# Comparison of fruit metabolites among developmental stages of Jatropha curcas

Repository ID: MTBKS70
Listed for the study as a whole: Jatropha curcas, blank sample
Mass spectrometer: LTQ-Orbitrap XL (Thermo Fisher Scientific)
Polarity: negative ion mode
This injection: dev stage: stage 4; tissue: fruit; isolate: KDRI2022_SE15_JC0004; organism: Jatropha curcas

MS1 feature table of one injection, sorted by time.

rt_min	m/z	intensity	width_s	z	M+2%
9.42	399.024	1.1e5	26	-	-
9.42	112.985	1.1e5	21	-	-
9.42	265.970	8.2e4	22	-	-
9.45	1146.687	3.3e5	28	1	-
9.45	322.122	9.5e4	24	-	-
9.48	875.324	7.0e5	24	-	-
9.48	659.392	4.7e5	26	-	-
9.48	1448.786	1.4e5	21	-	-
9.48	572.064	8.3e4	22	-	-
9.51	697.210	6.2e5	22	1	10
9.51	568.070	5.8e5	22	1	73
9.51	440.927	3.3e5	24	1	50
9.51	219.050	2.2e5	10	-	-
9.51	528.164	2.1e5	22	-	-
9.51	865.295	1.0e5	24	-	-
9.51	1135.654	9.0e4	19	-	-
9.51	215.032	7.4e4	32	-	-
9.54	1145.683	4.9e5	26	-	-
9.54	128.959	2.9e5	22	-	-
9.54	438.930	2.8e5	24	1	-
9.54	1178.427	2.7e5	24	1	25
9.54	471.134	2.2e5	10	-	-
9.54	387.113	2.1e5	24	-	-
9.54	204.087	1.5e5	22	-	-
9.54	432.062	1.3e5	17	-	-
9.54	962.496	1.2e5	22	1	-
9.54	438.096	1.1e5	21	-	-
9.54	1049.287	1.1e5	19	1	-
9.54	386.075	8.2e4	19	-	-
9.54	877.329	8.0e4	27	-	-
9.57	605.191	6.8e5	9	1	-
9.57	159.030	1.7e5	17	-	-
9.57	797.218	1.3e5	10	1	-
9.57	1449.789	1.2e5	21	-	-
9.57	1319.647	1.1e5	24	1	-
9.60	346.055	4.3e5	5	-	-
9.60	619.170	3.3e5	9	-	-
9.60	529.103	1.8e5	9	-	-
9.60	283.103	1.5e5	7	-	-
9.60	343.124	9.6e4	7	-	-
9.63	915.244	4.2e5	5	-	-
9.63	313.113	3.2e5	7	-	-
9.63	135.030	1.7e5	10	-	-
9.63	538.081	1.6e5	7	-	-
9.63	145.050	1.2e5	5	-	-
9.63	381.103	1.2e5	7	-	-
9.66	515.124	2.1e5	7	-	-
9.66	986.253	8.7e4	7	-	-
9.68	191.015	4.2e5	13	-	-
9.68	191.025	3.3e5	8	-	-
9.68	191.013	2.6e5	8	-	-
9.68	191.009	2.1e5	10	-	-
9.68	191.028	2.0e5	7	-	-
9.68	191.029	1.2e5	10	-	-
9.68	191.006	1.0e5	12	-	-
9.71	147.030	4.7e5	18	-	-
9.71	599.030	2.3e5	12	-	-
9.71	288.986	2.1e5	15	-	-
9.71	130.998	7.6e4	12	-	-
9.74	805.414	4.0e5	18	1	12
9.74	987.265	3.8e5	8	1	12
9.74	191.014	3.3e5	10	-	-
9.74	191.024	3.2e5	13	-	-
9.74	407.004	2.6e5	17	-	-
9.74	627.983	1.9e5	10	-	-
9.74	628.991	1.6e5	12	-	-
9.74	997.440	1.5e5	13	1	-
9.74	154.998	1.2e5	13	-	-
9.74	191.031	9.2e4	12	-	-
9.76	405.028	6.4e5	15	1	-
9.76	597.054	3.0e5	13	-	-
9.79	435.957	1.5e5	15	-	-
9.82	693.171	8.3e4	8	-	-
9.82	650.984	7.9e4	15	-	-
9.88	274.980	1.5e5	10	-	-
9.88	501.144	7.6e4	9	-	-
9.91	578.083	1.1e5	14	-	-
9.91	421.134	9.6e4	17	-	-
9.94	217.035	1.2e5	14	-	-
9.94	235.045	1.1e5	10	-	-
9.94	199.066	7.3e4	23	-	-
9.96	159.030	6.6e5	14	-	-
9.99	509.169	1.0e5	16	-	-
10.02	438.096	1.4e5	104	1	-
10.02	1228.720	8.8e4	19	1	-
10.05	174.040	3.0e5	14	-	-
10.05	254.114	2.9e5	9	-	-
10.05	308.098	2.0e5	18	-	-
10.05	387.113	1.6e5	104	-	-
10.08	257.077	3.1e5	11	-	-
10.08	742.429	8.1e4	11	-	-
10.11	477.143	5.8e5	16	1	-
10.11	348.004	3.7e5	14	1	44
10.11	958.360	1.4e5	14	1	-
10.11	283.103	1.4e5	11	-	-
10.11	211.996	1.3e5	16	-	-
10.11	482.159	1.3e5	26	-	-
10.11	353.019	1.0e5	14	-	-
10.11	188.056	7.3e4	12	-	-
10.14	355.030	4.1e5	18	1	-
